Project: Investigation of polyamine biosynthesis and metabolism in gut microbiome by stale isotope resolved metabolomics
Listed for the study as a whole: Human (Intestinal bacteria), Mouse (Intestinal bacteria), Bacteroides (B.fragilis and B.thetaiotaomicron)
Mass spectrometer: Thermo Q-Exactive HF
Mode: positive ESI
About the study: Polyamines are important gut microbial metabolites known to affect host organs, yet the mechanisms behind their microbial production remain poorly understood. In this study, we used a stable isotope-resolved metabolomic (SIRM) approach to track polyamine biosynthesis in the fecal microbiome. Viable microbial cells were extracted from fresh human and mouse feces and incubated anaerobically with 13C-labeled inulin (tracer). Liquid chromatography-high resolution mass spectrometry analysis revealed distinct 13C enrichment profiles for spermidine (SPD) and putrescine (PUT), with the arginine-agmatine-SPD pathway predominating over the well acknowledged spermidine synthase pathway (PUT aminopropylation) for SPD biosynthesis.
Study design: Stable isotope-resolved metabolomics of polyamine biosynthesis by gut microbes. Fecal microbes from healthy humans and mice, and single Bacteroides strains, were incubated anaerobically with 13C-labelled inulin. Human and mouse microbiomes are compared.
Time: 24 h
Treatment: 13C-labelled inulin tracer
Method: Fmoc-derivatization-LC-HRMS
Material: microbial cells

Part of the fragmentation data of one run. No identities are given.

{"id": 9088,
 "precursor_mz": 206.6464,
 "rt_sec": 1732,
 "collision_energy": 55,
 "ions": [[52.1344,97],[58.2959,78],[58.7925,88],[130.9431,89],[153.1513,89],[200.1548,100]]}

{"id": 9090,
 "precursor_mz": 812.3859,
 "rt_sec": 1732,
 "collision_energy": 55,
 "ions": [[56.9586,84],[56.9705,76],[85.0340,88],[107.0701,96],[125.9744,92],[365.6846,99],[504.9370,100]]}

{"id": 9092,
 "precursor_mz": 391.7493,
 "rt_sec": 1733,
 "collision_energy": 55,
 "ions": [[51.4969,90],[76.4403,87],[106.8103,92],[338.9590,100]]}

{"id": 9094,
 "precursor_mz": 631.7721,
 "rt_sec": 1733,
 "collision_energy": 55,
 "ions": [[88.0784,76],[140.0813,79],[380.9105,81],[616.6913,100]]}

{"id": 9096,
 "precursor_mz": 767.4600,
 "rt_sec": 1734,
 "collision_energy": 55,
 "ions": [[65.3190,73],[72.8586,85],[80.4262,81],[96.7562,89],[126.5933,83],[171.2709,88],[172.9074,93],[463.7856,97],[486.8710,100]]}

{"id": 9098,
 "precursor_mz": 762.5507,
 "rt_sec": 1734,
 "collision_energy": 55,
 "ions": [[88.0826,86],[296.8673,91],[453.6773,99],[611.7943,93],[735.2183,100]]}

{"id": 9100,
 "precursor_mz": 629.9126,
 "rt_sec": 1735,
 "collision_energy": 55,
 "ions": [[90.9040,79],[366.1711,86],[367.0965,100],[436.2345,88]]}

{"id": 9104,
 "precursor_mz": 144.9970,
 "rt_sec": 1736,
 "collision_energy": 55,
 "ions": [[50.2040,100],[57.8675,76],[79.3675,92],[91.4477,99],[123.4462,91]]}

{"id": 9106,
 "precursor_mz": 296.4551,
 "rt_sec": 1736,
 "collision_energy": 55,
 "ions": [[93.8723,80],[223.9905,100],[241.1393,95],[277.9554,86],[282.6924,100]]}

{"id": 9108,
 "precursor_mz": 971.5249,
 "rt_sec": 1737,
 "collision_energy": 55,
 "ions": [[96.4593,77],[147.3443,69],[168.6471,84],[252.4002,81],[333.6174,92],[425.6946,100]]}

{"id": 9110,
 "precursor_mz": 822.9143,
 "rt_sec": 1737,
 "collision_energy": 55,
 "ions": [[124.9337,81],[164.1556,89],[198.0470,86],[211.8867,94],[243.2115,100]]}

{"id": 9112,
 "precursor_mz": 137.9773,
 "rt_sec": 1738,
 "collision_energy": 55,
 "ions": [[55.2694,77],[58.9116,76],[78.5846,100],[78.9533,84],[112.2918,86]]}

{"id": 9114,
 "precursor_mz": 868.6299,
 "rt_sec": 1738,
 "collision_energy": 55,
 "ions": [[94.3410,100],[96.8502,83],[136.0466,88],[137.1854,98],[152.0990,94]]}

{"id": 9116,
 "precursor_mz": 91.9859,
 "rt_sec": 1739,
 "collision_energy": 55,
 "ions": [[53.6955,100],[54.9783,91],[63.2478,91],[82.8845,85]]}

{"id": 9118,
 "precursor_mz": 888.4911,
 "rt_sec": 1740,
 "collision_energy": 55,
 "ions": [[79.9420,57],[164.1702,74],[605.6111,65],[678.2499,78],[800.1727,100]]}

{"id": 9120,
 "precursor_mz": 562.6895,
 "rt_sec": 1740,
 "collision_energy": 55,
 "ions": [[57.9374,74],[120.0086,81],[137.0834,84],[243.1262,91],[380.4661,100],[462.7656,90]]}

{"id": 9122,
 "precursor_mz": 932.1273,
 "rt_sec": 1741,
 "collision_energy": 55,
 "ions": [[95.9032,86],[188.1284,91],[193.9589,83],[323.8118,80],[676.2900,100],[850.8873,85]]}

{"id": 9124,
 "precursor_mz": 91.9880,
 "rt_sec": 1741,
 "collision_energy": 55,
 "ions": [[51.7930,95],[67.1250,91],[75.4254,90],[84.7461,100]]}

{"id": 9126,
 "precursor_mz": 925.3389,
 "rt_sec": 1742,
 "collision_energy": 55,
 "ions": [[76.0707,84],[109.0353,94],[188.8262,89],[271.2947,91],[759.4078,100]]}

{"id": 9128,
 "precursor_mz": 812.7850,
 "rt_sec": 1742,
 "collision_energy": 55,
 "ions": [[474.0051,98],[610.7194,91],[616.8890,93],[619.2545,100]]}

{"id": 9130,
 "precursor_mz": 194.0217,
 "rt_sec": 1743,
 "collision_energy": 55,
 "ions": [[56.3752,79],[72.2245,92],[86.1934,100],[131.1096,88],[143.5922,94],[177.5353,93]]}

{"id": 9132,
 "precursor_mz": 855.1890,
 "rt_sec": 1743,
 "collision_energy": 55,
 "ions": [[60.2293,62],[60.5890,76],[71.2829,71],[82.1431,71],[110.6348,76],[114.8958,74],[177.3368,100],[221.7023,84],[246.6737,73],[250.9046,81],[338.5396,90]]}

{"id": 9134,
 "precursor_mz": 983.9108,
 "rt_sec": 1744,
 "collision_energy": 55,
 "ions": [[93.8275,76],[96.7907,72],[100.3476,80],[106.5438,80],[109.2628,77],[286.5767,86],[831.3549,100]]}

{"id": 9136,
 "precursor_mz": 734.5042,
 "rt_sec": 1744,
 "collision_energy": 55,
 "ions": [[113.9934,78],[233.8556,90],[363.3551,90],[398.1272,84],[523.4220,85],[707.5835,100],[715.4446,88]]}

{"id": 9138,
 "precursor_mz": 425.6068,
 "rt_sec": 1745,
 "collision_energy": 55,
 "ions": [[59.0899,67],[66.0903,63],[129.9127,100],[146.0803,91],[187.1781,73],[220.9694,82],[253.7602,79],[334.3462,77]]}

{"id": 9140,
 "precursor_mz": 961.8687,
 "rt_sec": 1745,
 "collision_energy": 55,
 "ions": [[101.8657,76],[185.9427,77],[427.9922,89],[602.4093,100],[735.1781,94]]}

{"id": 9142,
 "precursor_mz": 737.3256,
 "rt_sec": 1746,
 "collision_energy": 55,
 "ions": [[53.7472,78],[68.8519,80],[99.1740,84],[125.4140,96],[146.4133,100],[475.9814,99]]}

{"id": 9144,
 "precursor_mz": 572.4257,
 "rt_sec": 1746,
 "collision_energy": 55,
 "ions": [[146.9050,100],[233.8061,87],[367.7698,86],[566.2845,90]]}

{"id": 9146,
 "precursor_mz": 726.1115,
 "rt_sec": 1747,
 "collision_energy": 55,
 "ions": [[67.8125,80],[68.3431,96],[71.4953,68],[141.3660,79],[144.5045,100],[355.4073,94],[382.3335,92]]}

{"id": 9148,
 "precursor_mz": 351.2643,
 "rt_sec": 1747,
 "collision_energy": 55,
 "ions": [[286.2964,86],[321.2195,100],[338.6553,84],[343.2530,86]]}

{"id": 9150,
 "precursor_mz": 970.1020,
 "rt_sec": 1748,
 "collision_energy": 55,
 "ions": [[92.6035,71],[99.2493,72],[137.3870,81],[316.5673,74],[347.7602,80],[682.0961,83],[823.6511,100]]}

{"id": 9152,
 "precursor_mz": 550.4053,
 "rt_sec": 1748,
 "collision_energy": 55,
 "ions": [[141.1240,73],[177.1943,77],[421.6804,80],[425.0937,74],[436.8731,85],[533.8834,100]]}

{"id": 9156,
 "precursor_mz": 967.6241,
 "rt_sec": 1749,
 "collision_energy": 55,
 "ions": [[77.4570,75],[83.5092,77],[101.0550,84],[120.7262,86],[153.5407,91],[633.3725,96],[692.7617,100]]}

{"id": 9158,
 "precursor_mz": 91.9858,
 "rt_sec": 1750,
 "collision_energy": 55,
 "ions": [[56.0904,84],[88.8960,100]]}

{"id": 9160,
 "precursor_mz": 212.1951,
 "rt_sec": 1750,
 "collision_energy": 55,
 "ions": [[58.9008,64],[61.9736,89],[127.1233,100],[136.0901,78],[174.0172,94]]}

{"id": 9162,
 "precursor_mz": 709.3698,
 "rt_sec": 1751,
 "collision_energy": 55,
 "ions": [[64.1755,67],[64.4434,91],[71.2082,84],[79.2261,74],[86.5273,90],[111.6722,77],[125.7003,93],[135.5827,100],[142.7444,83],[539.2878,83]]}

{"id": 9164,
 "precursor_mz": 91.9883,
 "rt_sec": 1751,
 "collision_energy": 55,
 "ions": [[56.4694,100],[65.9164,80]]}

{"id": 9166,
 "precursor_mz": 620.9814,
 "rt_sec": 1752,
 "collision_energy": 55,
 "ions": [[72.9216,69],[73.9839,77],[180.1934,100],[294.0309,75]]}

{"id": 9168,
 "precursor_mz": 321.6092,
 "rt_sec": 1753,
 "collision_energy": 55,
 "ions": [[75.8998,100],[92.2226,93],[94.8296,96],[105.8581,92],[107.3240,97],[113.3522,94],[122.8703,88],[211.5253,96]]}

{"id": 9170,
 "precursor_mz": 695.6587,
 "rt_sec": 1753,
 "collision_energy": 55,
 "ions": [[53.1742,68],[75.7689,82],[79.7772,100],[96.1947,81],[99.5375,85],[109.3019,82],[117.4354,92],[140.6305,95],[429.9164,94]]}
